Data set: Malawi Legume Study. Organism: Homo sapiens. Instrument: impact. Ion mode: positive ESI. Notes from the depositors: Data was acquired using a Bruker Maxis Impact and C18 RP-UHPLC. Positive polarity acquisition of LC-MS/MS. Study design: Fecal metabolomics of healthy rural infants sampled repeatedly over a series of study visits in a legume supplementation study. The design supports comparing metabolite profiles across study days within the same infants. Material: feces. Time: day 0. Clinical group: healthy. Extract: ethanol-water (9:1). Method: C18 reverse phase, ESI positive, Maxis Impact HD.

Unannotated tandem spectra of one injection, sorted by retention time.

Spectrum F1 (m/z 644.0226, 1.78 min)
169.015,12
192.102,12
197.039,16
248.984,21
254.087,19
279.254,20
282.068,15
290.034,17
299.916,13
343.110,13
390.184,13
430.200,26
479.034,14
518.022,17
602.027,97
640.909,17
641.004,100
641.493,32

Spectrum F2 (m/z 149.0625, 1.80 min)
88.019,52
89.023,24
99.048,38
105.033,100
116.002,27
131.053,32
131.999,30
141.984,33

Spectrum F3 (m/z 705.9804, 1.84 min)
195.024,7
243.105,7
248.989,7
333.848,8
347.682,7
353.032,8
383.158,8
441.183,8
454.502,7
538.590,9
571.959,7
602.027,32
602.078,8
622.038,9
640.373,7
644.016,100
645.039,10
705.976,45

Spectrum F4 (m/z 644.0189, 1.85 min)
247.940,15
265.943,15
285.950,16
287.012,14
324.008,13
374.022,15
376.832,14
513.341,16
518.003,18
538.011,15
559.780,15
561.940,18
601.967,32
602.024,38
617.945,18
622.015,16
641.006,100
641.511,33

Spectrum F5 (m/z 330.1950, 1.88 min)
105.033,13
133.067,7
149.059,100
156.075,15
169.127,7
183.150,6
209.102,8
230.921,6
245.053,6
247.036,6
274.158,11
282.151,6
288.929,6
300.144,6
305.885,7
314.135,7
326.097,10
327.797,10

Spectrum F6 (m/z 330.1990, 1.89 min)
82.896,10
86.093,9
92.865,15
105.030,14
149.060,100
150.062,25
156.078,49
183.145,12
195.107,9
208.947,10
210.045,9
211.145,10
246.917,9
274.157,22
294.185,11
307.238,11
323.145,10
330.202,16

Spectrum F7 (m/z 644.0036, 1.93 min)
88.104,3
183.149,3
212.990,2
269.943,2
310.990,2
330.202,7
373.957,3
393.971,3
443.745,2
484.088,2
582.010,2
599.232,2
602.018,6
624.070,4
641.005,21
641.492,6
642.004,5
644.012,100

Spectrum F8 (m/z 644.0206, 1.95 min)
149.058,12
212.916,11
274.140,12
312.201,12
316.950,12
328.925,13
330.194,21
331.960,13
449.247,18
469.072,18
602.025,28
603.047,13
622.036,45
623.032,13
630.993,20
641.003,100
641.510,25
642.007,13

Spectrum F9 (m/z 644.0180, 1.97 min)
141.131,3
211.143,4
246.922,3
324.009,3
329.973,3
329.999,3
330.195,4
387.377,3
503.253,3
588.453,3
602.025,18
603.013,4
617.984,3
622.028,12
623.018,4
641.003,27
641.500,8
644.010,100

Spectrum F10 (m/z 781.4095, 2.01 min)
159.064,10
160.133,16
171.115,13
187.109,27
199.108,15
278.150,10
355.165,10
356.201,13
367.200,10
388.976,9
442.441,9
460.938,10
592.019,10
622.033,21
623.032,12
665.259,11
708.897,9
781.408,100

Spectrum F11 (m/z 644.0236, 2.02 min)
96.080,26
273.016,24
282.126,24
330.202,28
337.130,36
373.965,29
434.767,29
440.517,28
449.253,32
454.005,24
503.031,25
512.425,29
539.999,33
602.021,100
622.023,51
638.005,35
640.999,73
641.508,34

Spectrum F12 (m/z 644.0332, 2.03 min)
288.932,17
308.947,20
330.192,42
330.694,15
335.089,17
352.195,44
534.967,17
540.003,36
552.957,20
562.010,17
576.341,17
582.015,20
602.020,57
621.980,26
622.025,19
640.875,16
641.005,100
641.512,39

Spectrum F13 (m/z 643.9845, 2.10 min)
138.052,31
191.968,23
204.085,18
211.081,15
243.937,22
248.983,22
314.160,17
330.701,24
491.983,16
518.012,16
529.037,19
540.005,24
583.363,18
587.991,20
602.022,45
640.997,100
641.506,84
642.252,17

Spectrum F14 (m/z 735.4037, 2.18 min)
141.101,13
169.097,49
171.114,11
177.084,23
266.142,9
268.071,9
274.137,11
336.261,10
337.227,11
371.194,83
372.195,35
385.121,11
531.333,12
622.043,13
637.753,9
638.169,11
733.298,11
735.403,100

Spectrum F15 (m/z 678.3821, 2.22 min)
142.107,17
169.099,38
195.115,10
215.062,10
217.118,45
218.123,12
266.148,46
266.189,12
267.157,13
294.178,17
314.168,60
315.168,13
337.225,11
363.015,11
365.057,11
607.356,11
657.254,11
678.386,100

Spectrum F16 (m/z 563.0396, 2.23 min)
81.019,7
183.043,7
207.132,7
208.112,9
272.128,7
276.916,9
286.093,9
289.950,7
293.013,100
294.013,16
295.021,18
300.079,7
363.024,7
401.023,8
437.045,7
493.021,7
544.226,8
560.225,9

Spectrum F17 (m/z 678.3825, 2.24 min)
141.100,12
156.015,10
167.115,7
169.099,26
217.118,31
218.121,7
257.957,7
266.149,28
267.153,11
294.182,12
314.172,75
315.176,12
337.100,9
337.218,8
365.219,16
366.224,7
607.347,9
678.386,100

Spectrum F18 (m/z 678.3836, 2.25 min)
141.103,9
156.108,5
169.099,25
197.125,7
217.119,23
260.117,5
266.148,16
294.174,6
314.171,73
315.169,5
337.228,14
365.136,5
365.220,13
607.342,6
608.357,6
622.006,5
623.018,5
678.386,100

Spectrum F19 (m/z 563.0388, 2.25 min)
128.108,5
175.040,5
196.005,4
271.035,6
292.936,6
293.013,100
293.735,5
294.014,13
295.004,7
344.998,12
346.987,5
347.139,6
363.014,6
425.025,6
429.040,5
474.465,4
475.517,5
546.507,5

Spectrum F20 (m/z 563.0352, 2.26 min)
116.072,4
207.069,5
271.034,10
293.015,100
293.105,6
294.014,23
295.001,6
295.116,5
307.042,5
327.101,6
365.021,7
398.124,6
459.212,5
474.748,7
481.657,5
502.904,5
505.071,5
560.241,7

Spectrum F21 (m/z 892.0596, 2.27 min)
156.013,9
270.986,4
271.031,45
273.031,6
477.995,4
558.022,5
622.031,100
623.035,18

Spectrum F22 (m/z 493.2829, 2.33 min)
135.113,8
147.048,14
177.054,12
204.104,8
209.071,6
214.192,12
229.195,11
251.068,9
252.085,10
261.082,7
265.088,18
266.086,7
349.672,7
353.015,11
398.113,7
405.199,9
414.700,7
493.277,100

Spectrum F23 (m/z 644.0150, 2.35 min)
86.095,2
204.092,2
239.020,2
248.985,2
254.925,2
328.996,2
331.166,4
332.171,2
350.131,2
354.883,2
388.245,2
435.986,2
602.025,3
603.031,3
641.005,13
641.502,9
641.764,2
644.012,100

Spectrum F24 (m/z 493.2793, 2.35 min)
84.079,5
98.095,8
118.044,8
119.046,8
129.135,5
143.040,5
147.043,21
155.119,15
169.132,5
195.079,6
251.068,13
265.081,11
322.146,9
368.376,5
375.221,6
421.215,5
475.148,5
493.278,100

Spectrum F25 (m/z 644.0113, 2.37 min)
110.067,2
162.063,2
231.988,2
242.011,2
302.147,2
334.094,2
349.005,2
452.107,2
472.091,2
513.024,2
582.022,2
583.016,2
602.019,5
622.020,2
636.301,2
641.006,16
641.502,5
644.011,100

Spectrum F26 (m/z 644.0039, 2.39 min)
139.041,3
167.985,4
194.131,4
242.050,3
246.953,3
291.001,3
399.114,4
455.978,3
478.025,3
558.050,3
582.016,6
602.023,13
609.256,4
640.956,4
641.001,6
641.509,5
642.253,4
644.010,100

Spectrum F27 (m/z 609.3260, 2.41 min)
118.094,5
127.084,21
155.081,21
156.087,6
171.032,6
190.058,7
224.142,10
229.156,17
247.090,5
252.132,12
335.177,5
358.130,6
380.109,5
381.180,18
455.259,6
552.300,5
556.546,6
609.324,100

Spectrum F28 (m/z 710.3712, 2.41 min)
215.140,49
286.182,10
288.148,9
349.957,9
383.236,8
398.018,9
446.828,8
450.233,10
457.192,11
478.235,23
531.600,9
574.587,9
606.417,11
622.019,14
662.578,8
672.631,9
692.354,14
710.370,100

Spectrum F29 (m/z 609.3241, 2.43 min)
127.086,20
155.081,23
183.145,3
229.156,22
230.152,4
252.134,18
284.125,3
324.157,5
353.180,7
378.094,3
381.176,23
382.173,5
453.076,3
552.302,5
572.325,3
591.298,5
601.725,3
609.323,100

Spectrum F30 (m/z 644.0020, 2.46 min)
204.946,5
246.921,4
247.936,5
274.098,5
294.931,4
331.953,8
371.956,4
445.070,4
457.852,5
518.007,5
529.081,6
562.016,6
602.023,15
622.024,5
637.980,6
641.002,27
641.516,5
644.008,100

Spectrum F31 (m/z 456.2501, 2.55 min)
147.044,14
163.038,12
205.138,7
206.120,13
207.120,6
222.114,21
224.115,5
277.180,8
291.170,6
292.200,7
293.186,6
294.214,17
310.211,10
311.210,6
334.079,7
404.183,6
424.204,5
456.245,100

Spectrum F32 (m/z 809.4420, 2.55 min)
141.100,14
171.112,20
181.093,19
199.107,23
203.916,10
215.141,76
215.919,10
216.154,10
323.172,9
367.199,32
383.234,27
384.235,10
515.259,9
581.320,21
582.302,12
621.991,12
723.296,10
809.445,100

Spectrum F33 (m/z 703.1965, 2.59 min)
162.056,100
163.063,9
189.913,6
190.052,46
204.087,8
208.053,7
242.084,6
298.073,7
312.161,6
316.079,11
334.093,18
352.099,6
353.103,7
458.465,8
643.992,18
645.022,12
658.195,7
703.195,33

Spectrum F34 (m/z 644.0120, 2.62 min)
137.055,5
213.129,7
244.130,5
288.941,5
355.301,7
368.272,6
370.139,5
396.879,5
417.103,5
434.064,5
469.265,5
546.293,5
602.012,16
602.349,5
640.506,5
641.004,21
641.483,6
644.013,100

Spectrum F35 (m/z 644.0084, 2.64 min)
75.042,4
157.078,4
158.924,4
212.920,4
255.151,4
301.973,4
411.216,4
456.195,4
457.994,4
514.425,4
542.263,4
563.014,4
602.024,21
606.536,4
641.000,28
641.227,5
641.534,4
644.008,100

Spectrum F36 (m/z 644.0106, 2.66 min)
165.009,6
167.022,6
254.929,6
268.925,9
325.237,6
329.954,6
336.084,6
404.781,6
460.214,7
495.604,6
594.453,7
602.024,33
622.041,7
641.005,50
641.056,8
641.507,24
641.840,7
644.008,100

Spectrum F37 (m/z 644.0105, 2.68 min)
189.087,4
213.129,9
220.151,5
247.018,5
273.051,4
296.149,5
324.034,5
451.275,4
459.982,5
519.234,5
544.757,5
553.098,5
598.265,5
602.021,13
632.583,4
641.014,23
641.993,8
644.014,100

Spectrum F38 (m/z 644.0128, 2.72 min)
167.110,7
184.073,7
215.118,6
228.112,10
268.210,7
275.160,7
362.714,6
454.176,9
456.282,7
517.763,7
561.965,8
582.017,8
602.029,23
603.015,8
623.254,7
641.006,22
641.519,11
644.008,100

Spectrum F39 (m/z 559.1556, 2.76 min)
97.032,5
118.084,9
128.077,5
147.046,5
162.055,100
163.058,7
190.048,52
191.053,7
208.062,47
209.068,8
316.077,8
334.090,24
335.099,6
352.105,17
553.955,5
556.297,6
557.231,7
559.162,9

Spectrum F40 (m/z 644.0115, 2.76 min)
127.091,6
213.123,10
264.929,5
294.917,5
314.940,5
327.183,5
362.715,5
388.037,7
393.980,6
481.072,6
581.217,6
597.096,5
602.024,10
622.040,7
641.014,20
641.348,7
641.502,8
644.009,100

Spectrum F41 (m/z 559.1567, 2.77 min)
162.055,100
163.058,9
190.051,20
208.062,9
213.132,7
262.071,7
288.113,5
302.125,6
334.088,14
335.105,9
336.230,7
339.118,6
352.106,12
417.126,5
513.164,7
556.294,7
557.223,7
559.164,13

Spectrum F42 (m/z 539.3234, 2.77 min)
147.044,55
162.056,7
171.148,31
206.118,14
213.126,8
277.186,18
348.075,7
375.280,11
393.286,15
472.112,11
472.159,8
473.123,10
491.947,7
531.946,8
537.271,8
537.304,12
537.744,9
539.325,100

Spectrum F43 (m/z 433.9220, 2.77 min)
86.095,9
112.051,9
112.109,9
119.055,8
147.044,100
156.078,14
157.026,9
185.954,9
188.106,8
204.101,56
218.116,9
232.940,10
274.201,12
275.172,18
292.203,40
311.100,10
365.152,9
396.222,10

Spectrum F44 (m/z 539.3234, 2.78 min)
100.074,22
110.072,6
147.044,24
148.045,5
162.055,7
171.148,9
197.082,6
206.118,17
216.067,5
277.191,16
289.177,5
325.176,5
352.686,5
357.186,5
393.268,7
394.282,7
425.187,5
539.324,100

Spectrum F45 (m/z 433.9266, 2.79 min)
86.096,4
119.049,20
147.043,100
156.076,5
172.147,8
204.101,55
218.114,4
255.145,4
274.193,6
275.176,15
292.203,40
318.126,4
396.229,5

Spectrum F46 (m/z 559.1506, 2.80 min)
118.089,4
130.089,4
144.046,4
162.055,100
163.057,8
190.050,42
208.060,39
209.069,4
247.039,4
268.133,4
298.073,5
304.088,4
316.083,8
334.094,18
352.104,20
371.079,4
460.219,5
559.153,16

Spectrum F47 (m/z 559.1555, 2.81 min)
109.028,5
153.079,4
162.055,100
163.058,7
178.999,5
190.051,40
191.054,10
198.089,6
208.060,29
209.065,8
270.080,6
316.081,9
334.090,28
352.106,21
377.175,5
402.154,5
473.672,5
559.158,11

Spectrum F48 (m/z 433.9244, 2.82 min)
119.049,19
147.044,100
204.103,44
218.118,5
221.130,4
275.176,24
292.202,24
318.199,5
433.929,7

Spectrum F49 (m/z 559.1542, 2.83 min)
162.055,100
163.055,18
190.053,32
207.044,6
208.058,31
209.062,7
316.018,6
330.700,7
334.090,36
352.103,18
399.115,6
420.056,8
460.217,7
487.555,7
496.277,7
534.159,6
557.621,7
559.150,13

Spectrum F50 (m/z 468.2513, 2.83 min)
145.031,18
147.043,36
177.054,100
204.103,40
205.103,10
221.131,9
233.125,13
234.109,31
274.194,10
275.181,9
292.199,32
293.199,16
322.207,21
323.205,16
324.215,10
337.104,9
339.904,9
468.252,97

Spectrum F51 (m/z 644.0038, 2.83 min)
116.996,5
199.121,6
246.919,9
309.953,6
467.306,7
485.731,5
496.565,6
513.077,5
562.013,5
565.164,5
577.953,5
600.218,5
602.024,19
622.026,10
640.978,7
641.028,10
642.409,7
644.011,100

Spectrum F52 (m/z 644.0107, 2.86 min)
90.993,3
162.052,7
314.091,3
357.954,3
371.156,4
455.984,4
468.035,4
477.203,4
484.994,4
512.041,4
536.301,3
540.029,5
597.956,4
602.019,14
610.082,4
640.995,19
641.507,8
644.011,100

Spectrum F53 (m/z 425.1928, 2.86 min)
104.048,9
129.099,8
193.119,8
215.136,12
219.016,12
230.165,10
258.137,10
261.902,10
303.134,100
304.120,11
304.140,11
305.132,9
333.101,8
339.232,12
342.130,10
419.731,8
423.202,9
425.190,65

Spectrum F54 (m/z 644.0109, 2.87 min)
157.087,4
169.063,6
173.131,4
183.142,4
212.917,4
229.156,4
230.113,5
312.957,4
323.941,4
570.236,4
575.613,4
582.024,4
602.014,9
617.966,4
640.929,5
641.007,35
641.349,5
644.016,100

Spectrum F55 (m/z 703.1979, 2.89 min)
109.026,24
145.052,11
162.056,100
163.055,11
174.058,9
190.050,45
191.052,9
208.059,31
262.073,15
334.016,12
334.092,14
376.039,10
602.026,9
622.778,9
644.012,50
645.010,16
701.094,10
703.197,85

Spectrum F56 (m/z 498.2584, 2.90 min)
145.028,20
177.055,33
178.066,6
198.031,9
198.086,9
234.117,10
279.088,6
305.181,10
318.675,6
322.215,19
323.201,7
339.084,6
360.193,8
397.009,7
414.208,8
427.180,6
496.261,7
498.263,100

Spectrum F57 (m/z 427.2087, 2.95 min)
139.060,100
156.069,9
157.076,8
173.065,7
176.031,8
180.085,12
180.104,21
204.135,7
245.094,8
245.937,9
301.153,71
302.161,16
303.172,6
304.141,43
321.682,6
350.114,7
425.175,8
427.206,9

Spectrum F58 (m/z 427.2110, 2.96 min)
98.062,12
139.062,100
180.100,26
199.066,8
219.149,9
242.063,9
251.069,10
262.127,9
287.115,9
297.138,9
301.153,90
302.161,26
303.125,17
304.144,53
305.143,16
322.673,8
344.105,8
367.107,8

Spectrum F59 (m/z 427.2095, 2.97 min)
126.063,7
129.108,6
139.061,100
180.101,18
181.105,7
190.082,6
251.120,6
252.037,7
258.132,9
268.117,8
286.122,8
301.155,93
302.156,13
303.131,24
304.143,56
416.387,8
425.189,9
427.207,15

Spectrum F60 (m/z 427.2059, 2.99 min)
102.054,10
117.060,10
121.104,10
139.061,100
169.135,10
180.082,10
180.103,30
193.226,15
230.101,13
243.039,11
301.157,25
303.129,39
304.136,79
321.192,13
362.185,10
425.156,16
425.212,19
427.209,36

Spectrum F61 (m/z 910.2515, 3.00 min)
162.055,100
178.061,10
190.053,30
204.091,12
208.064,28
273.043,11
300.293,12
316.078,10
334.091,35
335.152,16
352.100,27
502.527,13
559.146,19
560.164,19
703.226,18
771.091,10
886.137,14
908.384,10

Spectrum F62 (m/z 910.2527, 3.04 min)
162.056,100
168.069,15
190.049,34
204.086,11
316.090,12
334.090,19
352.106,18
377.012,10
400.965,10
549.212,11
559.142,12
560.173,16
575.622,11
665.528,13
667.179,16
686.196,11
703.200,13
910.252,31

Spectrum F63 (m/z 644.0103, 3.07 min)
162.057,8
197.096,7
317.182,7
368.244,8
381.039,6
382.999,6
455.978,7
517.999,7
520.215,8
542.146,7
562.056,7
597.971,6
602.027,43
606.122,9
612.203,8
639.637,6
641.005,26
644.015,100

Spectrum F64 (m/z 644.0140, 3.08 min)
189.077,5
239.097,5
247.932,5
264.057,5
277.305,5
333.111,5
518.006,5
538.008,5
582.010,5
596.416,5
602.015,6
603.044,6
620.882,5
622.973,5
641.004,44
641.365,7
641.505,10
644.006,100

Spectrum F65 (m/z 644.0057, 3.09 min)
192.072,4
292.093,3
374.080,3
379.059,3
515.219,3
533.099,3
546.046,3
562.028,3
569.879,3
602.023,14
617.401,3
640.358,3
640.953,3
641.008,22
641.509,12
641.636,3
642.024,6
644.010,100

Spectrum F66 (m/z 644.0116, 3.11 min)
197.097,5
203.108,7
209.129,6
239.019,6
242.074,7
271.977,5
413.973,7
470.234,6
538.012,7
540.030,6
557.366,6
568.374,5
602.018,14
607.035,5
622.041,7
640.998,24
641.486,8
644.007,100

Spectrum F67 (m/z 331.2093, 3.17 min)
105.029,1
110.072,2
120.079,2
122.028,2
149.055,14
150.064,4
166.093,1
173.123,2
186.032,1
186.111,2
242.040,1
253.082,2
281.170,1
291.147,2
306.005,2
306.186,2
329.195,10
331.210,100

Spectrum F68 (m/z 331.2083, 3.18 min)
149.059,29
172.962,1
173.130,1
193.039,2
203.007,2
211.134,2
242.908,2
252.079,2
258.062,2
271.134,1
281.138,1
290.040,2
300.147,2
301.094,1
302.116,2
315.260,1
329.192,8
331.210,100

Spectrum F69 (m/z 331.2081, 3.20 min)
80.016,4
105.032,11
120.949,3
149.059,35
150.062,5
163.023,3
164.942,3
167.028,3
177.994,3
198.994,3
238.067,4
241.086,3
255.116,6
297.033,3
299.113,3
322.914,3
329.191,5
331.210,100

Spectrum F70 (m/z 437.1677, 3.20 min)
165.110,7
176.052,8
177.121,9
185.945,10
219.047,9
226.064,8
318.052,13
321.076,11
327.113,7
348.202,7
363.097,10
369.127,8
378.101,43
379.105,16
391.010,8
420.146,51
422.158,9
437.173,100

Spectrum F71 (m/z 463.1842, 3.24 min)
107.053,8
133.090,9
149.021,9
158.010,8
223.118,10
229.110,10
274.933,8
287.149,12
304.099,9
307.182,13
352.042,9
363.089,8
381.017,9
381.177,9
387.418,10
444.213,8
460.949,8
463.190,100

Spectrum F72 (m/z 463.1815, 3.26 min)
102.059,10
147.037,11
170.080,9
189.149,10
191.068,10
194.879,9
243.032,9
271.081,11
278.001,10
282.012,10
375.176,11
379.941,10
381.677,10
385.115,12
385.427,10
412.683,9
414.479,11
463.184,100

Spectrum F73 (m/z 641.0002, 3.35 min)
204.979,36
229.151,28
270.716,24
279.986,25
332.226,28
353.146,25
422.226,32
500.117,28
523.104,32
540.021,33
580.175,26
601.213,26
602.022,81
602.066,38
622.021,38
634.805,25
638.325,31
641.002,100

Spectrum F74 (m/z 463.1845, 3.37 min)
84.045,2
113.972,2
177.054,2
187.097,3
188.147,3
259.085,3
274.855,3
295.211,2
305.052,3
318.656,3
325.118,5
344.177,6
407.116,3
409.118,2
459.725,3
459.852,3
461.294,5
463.187,100
